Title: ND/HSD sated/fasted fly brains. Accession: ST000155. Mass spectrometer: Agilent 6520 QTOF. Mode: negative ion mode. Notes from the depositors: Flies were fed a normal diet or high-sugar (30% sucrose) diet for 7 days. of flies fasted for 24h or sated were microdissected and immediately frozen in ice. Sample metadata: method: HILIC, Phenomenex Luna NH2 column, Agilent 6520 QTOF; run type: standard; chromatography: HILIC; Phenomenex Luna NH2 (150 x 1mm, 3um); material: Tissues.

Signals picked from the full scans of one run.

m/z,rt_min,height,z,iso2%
312.901,31.48,9.5e2,-,-
435.083,31.48,9.3e2,1,-
338.897,31.48,8.1e2,-,-
1031.985,31.48,7.9e2,-,-
372.867,31.48,7.3e2,-,-
807.989,31.48,7.2e2,-,-
174.056,31.48,6.1e2,-,-
969.001,31.48,5.9e2,-,-
209.068,31.50,8.9e2,-,-
165.021,31.50,8.3e2,-,-
116.961,31.50,7.3e2,-,-
351.099,31.50,6.3e2,-,-
275.107,31.50,5.7e2,-,-
156.947,31.53,1.5e3,-,-
150.937,31.53,9.7e2,-,-
354.858,31.55,7.5e2,-,-
129.092,31.55,7.4e2,-,-
137.936,31.55,6.9e2,-,-
550.765,31.55,5.8e2,-,-
1034.990,31.58,1.4e3,-,-
249.023,31.58,1.2e3,-,-
235.181,31.58,1.1e3,-,-
285.100,31.60,1.6e3,-,-
209.935,31.60,7.8e2,-,-
150.934,31.60,7.6e2,-,-
311.903,31.60,7.5e2,-,-
414.867,31.60,6.5e2,-,-
212.916,31.60,5.5e2,-,-
194.904,31.63,1.2e3,-,-
727.990,31.63,7.2e2,-,-
312.984,31.63,6.9e2,-,-
152.930,31.63,6.5e2,-,-
261.058,31.65,7.9e2,-,-
605.999,31.65,6.6e2,-,-
709.944,31.65,5.6e2,-,-
371.868,31.66,8.6e2,-,-
312.903,31.66,8.4e2,-,-
1042.040,31.66,8.2e2,-,-
227.200,31.66,6.5e2,-,-
881.024,31.66,5.9e2,-,-
285.050,31.68,1.1e3,-,-
398.864,31.68,9.0e2,-,-
275.104,31.68,5.9e2,-,-
283.265,31.73,1.5e3,-,-
212.075,31.73,6.7e2,-,-
171.138,31.75,1.2e3,-,-
192.901,31.75,1.1e3,-,-
968.998,31.75,7.6e2,-,-
272.881,31.75,7.0e2,-,-
196.904,31.75,6.4e2,-,-
174.060,31.75,5.4e2,-,-
249.023,31.76,1.0e3,-,-
958.973,31.78,8.3e2,-,-
209.066,31.81,5.6e2,-,-
330.991,31.81,5.5e2,-,-
371.864,31.85,5.6e2,-,-
398.862,31.86,6.9e2,-,-
372.866,31.95,5.4e2,-,-
194.904,32.00,8.6e2,-,-
371.866,32.00,7.1e2,-,-
285.098,32.01,1.6e3,-,-
261.060,32.05,6.8e2,-,-
414.866,32.06,6.5e2,-,-
199.170,32.06,5.8e2,-,-
212.074,32.06,5.4e2,-,-
283.265,32.08,1.3e3,-,-
435.082,32.08,1.0e3,-,-
706.994,32.08,6.1e2,-,-
152.932,32.08,5.6e2,-,-
249.022,32.10,1.3e3,-,-
209.935,32.10,8.7e2,-,-
395.867,32.10,8.1e2,-,-
311.904,32.10,8.0e2,-,-
116.999,32.10,6.0e2,-,-
165.019,32.11,8.6e2,-,-
442.866,32.11,5.4e2,-,-
196.906,32.13,8.9e2,-,-
1031.980,32.13,7.6e2,-,-
807.990,32.13,6.8e2,-,-
256.235,32.13,6.2e2,-,-
417.079,32.13,5.7e2,-,-
293.178,32.15,6.1e2,-,-
413.824,32.18,5.9e2,-,-
115.077,32.21,9.7e2,-,-
150.936,32.23,8.6e2,-,-
196.903,32.23,8.5e2,-,-
473.843,32.23,6.2e2,-,-
205.159,32.23,5.7e2,-,-
271.083,32.23,5.4e2,-,-
249.027,32.25,1.3e3,-,-
412.825,32.25,1.2e3,-,-
335.900,32.25,9.6e2,-,-
312.986,32.25,7.8e2,-,-
209.067,32.25,7.1e2,-,-
338.895,32.25,6.8e2,-,-
212.918,32.25,5.7e2,-,-
214.914,32.26,1.0e3,-,-
287.910,32.26,9.5e2,-,-
312.905,32.26,8.8e2,-,-
199.172,32.26,6.9e2,-,-
289.909,32.26,6.3e2,-,-
253.021,32.28,1.2e3,-,-
414.869,32.28,6.9e2,-,-
534.809,32.30,1.1e3,-,-
120.038,32.30,8.8e2,-,-
272.880,32.30,6.5e2,-,-
141.017,32.30,6.4e2,-,-
261.059,32.31,6.1e2,-,-
129.092,32.33,5.7e2,-,-
171.139,32.40,1.3e3,-,-
274.883,32.41,1.2e3,-,-
209.071,32.41,6.1e2,-,-
325.023,32.43,5.9e2,-,-
293.174,32.45,5.6e2,-,-
209.933,32.46,7.5e2,-,-
330.993,32.46,6.2e2,-,-
293.178,32.46,6.1e2,-,-
339.031,32.46,6.0e2,-,-
168.963,32.46,5.6e2,-,-
156.945,32.48,1.6e3,-,-
270.882,32.48,1.5e3,-,-
150.933,32.48,1.1e3,-,-
275.107,32.48,8.6e2,-,-
194.935,32.48,7.0e2,-,-
227.203,32.50,6.7e2,-,-
398.864,32.50,5.5e2,-,-
442.863,32.51,6.3e2,-,-
969.005,32.55,6.0e2,-,-
958.969,32.56,7.9e2,-,-
330.987,32.60,6.1e2,-,-
365.888,32.63,5.7e2,-,-
283.264,32.65,1.5e3,-,-
249.024,32.65,1.3e3,-,-
194.904,32.65,9.4e2,-,-
397.866,32.65,8.5e2,-,-
371.867,32.65,8.4e2,-,-
212.914,32.65,7.3e2,-,-
116.962,32.65,6.9e2,-,-
152.931,32.65,6.4e2,-,-
174.060,32.65,6.0e2,-,-
258.921,32.66,1.4e3,-,-
214.913,32.66,1.0e3,-,-
412.828,32.66,7.6e2,-,-
227.201,32.66,7.5e2,-,-
209.936,32.66,7.0e2,-,-
138.019,32.66,5.5e2,-,-
208.071,32.68,1.8e3,-,-
274.880,32.68,1.1e3,-,-
456.831,32.68,8.2e2,-,-
235.179,32.70,1.0e3,-,-
430.833,32.70,9.2e2,-,-
337.899,32.70,8.0e2,-,-
261.059,32.70,7.6e2,-,-
311.899,32.70,7.6e2,-,-
294.889,32.71,1.1e3,-,-
121.030,32.71,8.4e2,-,-
534.808,32.71,8.3e2,-,-
165.020,32.71,6.7e2,-,-
908.057,32.71,6.3e2,-,-
435.085,32.73,1.0e3,-,-
287.912,32.73,1.0e3,-,-
325.019,32.73,6.5e2,-,-
312.982,32.73,5.9e2,-,-
412.823,32.75,1.1e3,-,-
233.043,32.76,7.4e2,-,-
272.885,32.76,5.8e2,-,-
345.011,32.76,5.7e2,-,-
271.084,32.76,5.6e2,-,-
476.839,32.76,5.5e2,-,-
209.068,32.78,9.7e2,-,-
263.043,32.78,5.7e2,-,-
968.997,32.80,7.0e2,-,-
199.168,32.81,9.6e2,-,-
337.896,32.81,8.4e2,-,-
275.105,32.81,6.0e2,-,-
335.902,32.83,8.3e2,-,-
227.200,32.86,6.0e2,-,-
1042.043,32.88,8.1e2,-,-
208.069,32.90,1.6e3,-,-
293.892,32.91,1.3e3,-,-
337.900,32.91,6.8e2,-,-
121.028,32.93,8.8e2,-,-
390.962,32.93,5.6e2,-,-
263.039,32.95,5.6e2,-,-
605.995,32.95,5.4e2,-,-
185.156,32.96,5.5e2,-,-
235.182,32.98,8.1e2,-,-
177.041,33.00,1.3e3,-,-
171.138,33.00,1.1e3,-,-
209.066,33.00,7.4e2,-,-
150.936,33.00,6.9e2,-,-
338.894,33.00,6.2e2,-,-
490.802,33.00,5.6e2,-,-
807.990,33.00,5.6e2,-,-
294.890,33.01,1.2e3,-,-
253.018,33.01,9.1e2,-,-
325.019,33.01,8.3e2,-,-
312.901,33.01,7.3e2,-,-
311.904,33.01,6.5e2,-,-
983.991,33.03,1.1e3,-,-
